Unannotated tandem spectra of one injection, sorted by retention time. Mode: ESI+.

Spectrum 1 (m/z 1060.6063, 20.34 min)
short [<8%]: 1042.5967 779.5118 777.4603 609.4069 265.1715 251.1274
medium [8-33%]: 1043.5728 549.3772 535.3447
tall [>33%]: 833.4555 819.4344

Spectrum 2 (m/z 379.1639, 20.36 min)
short [<8%]: 362.1970 347.1988 333.2267 319.1815 267.0758 251.1035 165.0871
medium [8-33%]: 343.1984 309.1072 305.1215
tall [>33%]: 361.2191 323.1359

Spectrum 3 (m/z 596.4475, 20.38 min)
short [<8%]: 579.4126 455.3271 338.1748 304.2516 293.2228 237.0715 140.9734
medium [8-33%]: 578.3398 414.2287 281.1057
tall [>33%]: 337.1800

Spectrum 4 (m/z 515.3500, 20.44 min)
short [<8%]: 497.3524 459.2182 444.2869 386.1440
medium [8-33%]: 498.2809 441.2337
tall [>33%]: 442.2309

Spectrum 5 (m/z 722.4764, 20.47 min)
short [<8%]: 704.4297 661.4229 335.2924 291.2272 221.1440
medium [8-33%]: 662.4549
tall [>33%]: 705.4749 177.0286

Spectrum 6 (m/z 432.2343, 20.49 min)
short [<8%]: 396.4003 377.1588 344.1136 331.2796 298.2797 288.3136 280.1298
medium [8-33%]: 414.2698 413.4406 404.3180 403.3118 362.3081 361.2678 349.1951 322.9979 320.9097 289.1132 270.2611
tall [>33%]: 415.2364 376.2058 375.2263 279.1494

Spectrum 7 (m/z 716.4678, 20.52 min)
short [<8%]: 681.5054 657.5612 625.3433 475.1770 184.0541
medium [8-33%]: 699.4946 698.4349 643.2286 569.3205 531.2181
tall [>33%]: 587.2582

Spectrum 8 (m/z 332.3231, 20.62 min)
short [<8%]: 315.2297 313.2228 296.3578 288.2326 276.1342 271.2403 270.2021 261.1846 118.0187 91.0653 86.1236 74.1032
medium [8-33%]: 314.2490 284.2606 240.2381 122.0392
tall [>33%]: 332.3222

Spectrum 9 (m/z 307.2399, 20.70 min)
short [<8%]: 290.2306 251.7505
medium [8-33%]: 289.2210 195.1143 145.0954
tall [>33%]: 251.0741 201.1459

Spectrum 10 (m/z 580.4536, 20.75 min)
short [<8%]: 562.4097 265.0989
medium [8-33%]: 571.5765 525.2049
tall [>33%]: 398.2262 321.1681

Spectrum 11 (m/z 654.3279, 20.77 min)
short [<8%]: 619.4739 599.3472 598.3220 597.4554
medium [8-33%]: 636.6578
tall [>33%]: 637.3589

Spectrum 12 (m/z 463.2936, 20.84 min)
short [<8%]: 351.1740
tall [>33%]: 445.2750 407.2299 389.2251

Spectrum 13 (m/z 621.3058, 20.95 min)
medium [8-33%]: 566.2484
tall [>33%]: 565.2551

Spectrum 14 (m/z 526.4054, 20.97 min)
short [<8%]: 483.2647 482.3740 478.3940 471.2380 470.2018 383.1653 345.2139 341.3306 326.1676 270.2265 212.0480 185.9992 185.0878
medium [8-33%]: 509.3562 507.3766 385.2567 344.1793 267.0812 184.0337
tall [>33%]: 526.4106 508.3605 211.0389

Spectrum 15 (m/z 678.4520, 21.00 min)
short [<8%]: 660.5775 618.4970 335.1849 291.1613
medium [8-33%]: 184.0058
tall [>33%]: 661.4486 177.0309

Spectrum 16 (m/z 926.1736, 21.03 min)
short [<8%]: 665.5456
medium [8-33%]: 909.1210 570.1046 339.9698
tall [>33%]: 552.1245

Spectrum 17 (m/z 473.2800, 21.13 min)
short [<8%]: 399.2162 389.8214 323.1291 163.1013
medium [8-33%]: 455.2728 417.2120 311.1336
tall [>33%]: 389.2189

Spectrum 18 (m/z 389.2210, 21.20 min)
short [<8%]: 372.2917 351.3180 345.2995 343.2463 334.2833 329.3247 299.2879 241.1861 195.1885 137.0140
medium [8-33%]: 370.3173 361.3319 353.3673 314.3774 298.2993 270.2568 269.2325 129.0728
tall [>33%]: 371.2851 333.2062 332.3061 315.2337

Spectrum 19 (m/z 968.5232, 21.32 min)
short [<8%]: 933.5028 924.6241 912.6173 908.4998 895.4139 835.3655 783.6404 546.3840 493.3344 475.3174
medium [8-33%]: 950.5582 817.4515 573.3004 419.2421
tall [>33%]: 951.5173 857.5007 703.3772

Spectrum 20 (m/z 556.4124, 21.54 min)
short [<8%]: 374.2144 241.1053 169.0847 115.0746 104.0699
medium [8-33%]: 556.4140 197.0795
tall [>33%]: 297.1676 270.2772

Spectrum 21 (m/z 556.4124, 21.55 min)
short [<8%]: 538.3108 500.3509 297.7331 241.0327 197.0103
medium [8-33%]: 539.3669 415.2408 374.1722
tall [>33%]: 297.0993 270.2395

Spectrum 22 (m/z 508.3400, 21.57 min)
short [<8%]: 449.3039 447.3216 367.9163
medium [8-33%]: 508.3402 490.3630 448.3056
tall [>33%]: 367.2978

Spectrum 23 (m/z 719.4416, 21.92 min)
short [<8%]: 590.2750 478.1342 366.2277
medium [8-33%]: 656.4431 600.3547 534.1949 516.2357 488.2444
tall [>33%]: 544.3062

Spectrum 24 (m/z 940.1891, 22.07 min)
short [<8%]: 339.9686
medium [8-33%]: 923.1132 584.1357
tall [>33%]: 566.1549

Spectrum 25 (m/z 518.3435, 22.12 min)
short [<8%]: 496.1447 486.3841 482.3029 473.2924 429.2976 399.3871 392.2578 371.2064 315.2959
medium [8-33%]: 518.3478 499.4488 483.4296 472.2948 461.3264 445.2732 444.4127 389.2202
tall [>33%]: 501.3304 500.4051 462.2859 459.2787 262.2328

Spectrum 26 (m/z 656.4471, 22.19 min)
short [<8%]: 377.1761
medium [8-33%]: 638.2380 565.3821 527.2484 471.2261
tall [>33%]: 639.4222 621.4285 583.3260 259.1616

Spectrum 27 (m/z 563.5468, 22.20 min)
short [<8%]: 546.3770 528.3907 527.3163 507.3098 493.2257 421.1894
medium [8-33%]: 545.3616
tall [>33%]: 282.2555

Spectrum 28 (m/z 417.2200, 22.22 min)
short [<8%]: 417.2248 389.8104 375.1559 361.7341 347.1241 323.1222 311.1187 297.0952
medium [8-33%]: 399.2411 129.0218
tall [>33%]: 389.1981 361.1289

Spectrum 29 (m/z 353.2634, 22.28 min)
short [<8%]: 334.3539 318.2902 311.2927 309.2174 307.3226 293.3072 283.1553 279.2574 269.1382 241.1309 215.1753 149.1531
medium [8-33%]: 325.2000 317.2468 271.1310
tall [>33%]: 353.2588 336.2924 335.2630 297.1454

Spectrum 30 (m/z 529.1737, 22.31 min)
short [<8%]: 493.3545 485.3109 472.2896 458.3559 437.2525 403.2233 399.2092 335.1871 329.1827 315.1733 270.2048 155.0513
medium [8-33%]: 510.3943 456.3624 455.2894 388.2373 387.3244 339.8992 332.2654
tall [>33%]: 512.1563 511.5201 473.2543

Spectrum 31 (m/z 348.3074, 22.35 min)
short [<8%]: 312.2494 293.1779 279.1678 275.1947 259.0148 250.2287 226.1769 222.1631 221.1458 213.1016 175.1437
medium [8-33%]: 292.0980 291.1998 286.2524 278.1834 260.1642 134.0729 133.1442
tall [>33%]: 331.2455 330.1885 152.1027 151.1419

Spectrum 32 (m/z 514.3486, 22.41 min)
short [<8%]: 505.5045 495.4654 469.2850 458.2250 444.3200 399.2878 385.1339 288.2443 271.2294
medium [8-33%]: 496.4607 443.3244 270.2206
tall [>33%]: 497.2878 441.2222

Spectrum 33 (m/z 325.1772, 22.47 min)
short [<8%]: 311.2098 279.2123 268.2669 267.2687 255.1314 251.1269 243.2368 213.0824 173.0327
medium [8-33%]: 308.1819 306.2166 293.1280 289.2482 283.0835 281.1695 242.2827 241.1719 227.1022 135.0041
tall [>33%]: 307.2146 297.1937 269.1057

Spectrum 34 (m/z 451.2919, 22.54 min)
short [<8%]: 433.2816 395.2262
medium [8-33%]: 451.2962 381.1914 351.2017
tall [>33%]: 415.3052

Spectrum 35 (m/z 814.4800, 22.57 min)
short [<8%]: 814.4877 673.5125 628.5789 627.5674 573.3162 184.0157
medium [8-33%]: 796.5435 549.3182
tall [>33%]: 797.5008 629.5682

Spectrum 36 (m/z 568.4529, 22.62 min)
short [<8%]: 551.4543 524.4355 342.2799
medium [8-33%]: 281.1313 195.0791
tall [>33%]: 550.4493 358.1885

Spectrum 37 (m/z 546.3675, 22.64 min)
short [<8%]: 511.3719 510.4252 490.3985 403.1730 278.1115 184.0704 177.0110
medium [8-33%]: 528.4523 487.2828 249.0763
tall [>33%]: 529.3935

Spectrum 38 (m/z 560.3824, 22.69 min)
short [<8%]: 544.0511 524.2382 514.4806 487.3534 469.2697 459.3116 446.4135 361.1960 316.3763 243.2402 235.1284
medium [8-33%]: 525.2793 504.2634 501.1764 490.4304 489.3459 445.2912 419.3188 417.2322 343.2247
tall [>33%]: 543.3578 542.3535

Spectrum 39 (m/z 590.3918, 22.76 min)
short [<8%]: 560.3721 555.3781 534.2709 530.4119 447.2981 381.2911 380.2144
medium [8-33%]: 572.4060 177.0568 132.0623
tall [>33%]: 573.3956

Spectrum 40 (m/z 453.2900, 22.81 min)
short [<8%]: 425.3505 384.1554 381.1635 379.2920 367.2305 351.1523 341.1629 298.2536 210.1763
medium [8-33%]: 436.3085 434.3199 423.2556 417.2832 411.1349 397.2111 382.1910 352.1877
tall [>33%]: 435.2859 416.2870 415.2925 383.1836 353.1741

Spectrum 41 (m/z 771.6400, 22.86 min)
short [<8%]: 755.3920 729.4548 711.4848 599.6077 407.4855 195.0337
medium [8-33%]: 736.5201 735.6132 698.4893 680.3852 673.5275 600.5245 586.4876 470.2306 460.3879 459.3187 365.2689 364.3679 337.3548 184.0409
tall [>33%]: 754.6277 753.4960

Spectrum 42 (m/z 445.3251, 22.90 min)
short [<8%]: 429.0920 346.1812
medium [8-33%]: 427.2960 415.3032 389.2154
tall [>33%]: 345.2077

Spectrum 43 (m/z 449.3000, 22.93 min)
short [<8%]: 430.3276 407.2801 405.4023 394.2197 392.2161 391.2584 375.1934 365.2635 337.1581 177.0142
medium [8-33%]: 432.3051 431.3326 421.3067 419.2633 413.2888 379.1949 343.3008 299.2429 239.0908 133.0052
tall [>33%]: 449.2964 393.2076

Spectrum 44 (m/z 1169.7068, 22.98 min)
short [<8%]: 1153.9553 1139.7035 1133.8237 1114.7068 1106.0704 1082.7543 989.8214 950.4984 928.4471 908.3447 851.4360 554.5997 423.0417 343.3339 292.1816
medium [8-33%]: 1152.8364 860.6097 716.5578 536.5078 518.5189
tall [>33%]: 1151.7003 698.6888

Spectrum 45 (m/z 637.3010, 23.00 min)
short [<8%]: 607.2469
medium [8-33%]: 629.0551 582.2252
tall [>33%]: 581.2352

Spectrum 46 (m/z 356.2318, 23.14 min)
short [<8%]: 339.2087 249.2089 193.0914 177.0754 164.0605 132.0259 90.0681
medium [8-33%]: 328.2559 299.1719 192.0526
tall [>33%]: 338.2798 310.2613 300.1589 180.0858

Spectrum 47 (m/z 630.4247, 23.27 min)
short [<8%]: 612.5775 557.3475 347.1566 342.3639 341.2812 155.0570
medium [8-33%]: 574.3774 172.0657
tall [>33%]: 613.4151 459.2847 403.2451

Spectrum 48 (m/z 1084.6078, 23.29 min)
short [<8%]: 1049.7771 1040.8385 1039.3787 1008.6880 951.6732 949.7021 809.3853 794.2763 645.4862 597.6443 573.5706 493.2548 251.0354
medium [8-33%]: 1067.6079 1066.8208 909.5115 779.5400 777.5685 535.3732 289.1276
tall [>33%]: 857.4254 819.4660

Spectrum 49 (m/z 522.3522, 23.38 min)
short [<8%]: 505.3102 503.6018 466.3583
tall [>33%]: 504.3320 184.0038

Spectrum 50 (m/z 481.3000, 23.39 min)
short [<8%]: 464.2718 462.5379 435.3342 383.2669 369.1814 340.2942 316.3831
medium [8-33%]: 463.3127 451.2932 445.3253
tall [>33%]: 425.2487 381.2020

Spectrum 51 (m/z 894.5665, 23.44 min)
short [<8%]: 859.6166 821.5056 803.4612 764.2552 635.2451 597.2195 543.2800
medium [8-33%]: 747.4337 691.3637
tall [>33%]: 765.3748 709.3234 653.2621

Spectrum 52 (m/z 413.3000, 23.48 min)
short [<8%]: 329.2124 301.1626
medium [8-33%]: 395.3276 167.1249
tall [>33%]: 357.2363

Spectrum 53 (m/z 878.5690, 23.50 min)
short [<8%]: 861.5662 860.6295 750.0963 675.3644 583.3705
medium [8-33%]: 843.5605 805.3609 787.4746 637.2697 527.3058
tall [>33%]: 749.3616 731.4111 693.3148

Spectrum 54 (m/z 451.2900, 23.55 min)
short [<8%]: 434.2590 432.3175 423.2627 413.2978 382.1957 363.2689 352.1628 345.1795 339.1308 295.3006 294.2843 283.1603 245.1811
medium [8-33%]: 421.2859 416.3089 296.2942
tall [>33%]: 433.3103 415.3268 395.2253 381.1978 351.2065

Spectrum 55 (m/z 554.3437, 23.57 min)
short [<8%]: 498.2895 372.1783 304.2174 270.2117 211.0572
medium [8-33%]: 536.3424 413.2496 344.1340 295.1230
tall [>33%]: 537.3154

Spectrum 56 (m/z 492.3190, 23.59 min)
short [<8%]: 320.2924 227.1587 211.0903
medium [8-33%]: 475.3218 436.2272 338.3088 210.1193
tall [>33%]: 474.3333

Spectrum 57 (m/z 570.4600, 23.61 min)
short [<8%]: 388.2624 270.2917 167.0607 157.0643 151.0731 149.0303
medium [8-33%]: 526.5240 522.4454 514.3678 358.2142 311.1936 197.0847 184.0650
tall [>33%]: 553.4063 552.3740 360.1989 359.2070 283.1521 282.1437 281.1413 196.0796 195.0703

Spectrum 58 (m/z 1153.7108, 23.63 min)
medium [8-33%]: 1136.6794 1123.2124 1110.7583 1109.7081 1101.2729 1084.8019 1020.6124 1008.4482 967.9507 888.7084 887.4147 862.6436 845.5768 844.7321 805.4471 700.3148 688.3221 520.4772 502.4105
tall [>33%]: 1135.7720 1118.6875 1038.6333

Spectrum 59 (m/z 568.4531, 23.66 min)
short [<8%]: 551.4650 524.4525 520.4492 512.3110 167.1127 151.1087 149.1039 139.0382
medium [8-33%]: 550.4705 358.2132
tall [>33%]: 281.1603 195.1121

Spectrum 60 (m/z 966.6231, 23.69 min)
medium [8-33%]: 949.5906 931.6113 819.4724
tall [>33%]: 893.5224 875.5491 837.4718

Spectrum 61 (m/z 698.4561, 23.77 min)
short [<8%]: 668.5103 638.5303 625.9238 600.5668 564.4426
medium [8-33%]: 698.4540 680.5579 663.4846 607.3306 569.2645 536.5586 518.4675
tall [>33%]: 681.4276 625.3134

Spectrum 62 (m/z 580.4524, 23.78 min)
short [<8%]: 506.4037 398.2340 304.2562 270.2224 237.0973 221.0528
medium [8-33%]: 562.4160 525.2316 524.4788
tall [>33%]: 321.1489 265.0916

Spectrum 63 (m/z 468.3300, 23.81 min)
short [<8%]: 448.3282 425.2964 313.3244 312.3207
medium [8-33%]: 449.3594 314.3167
tall [>33%]: 450.3280

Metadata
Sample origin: Homo sapiens
Mass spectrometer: LTQ Orbitrap Velos
Preparation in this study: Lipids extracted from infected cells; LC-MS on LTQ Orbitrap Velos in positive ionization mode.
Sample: strain: 2B4; material: cells; method: lipidomics, positive ionization, LTQ Orbitrap Velos; dose: MOI 5; time: 0 h post-infection; treatment: icSARS-CoV delta ORF6 mutant infection
Data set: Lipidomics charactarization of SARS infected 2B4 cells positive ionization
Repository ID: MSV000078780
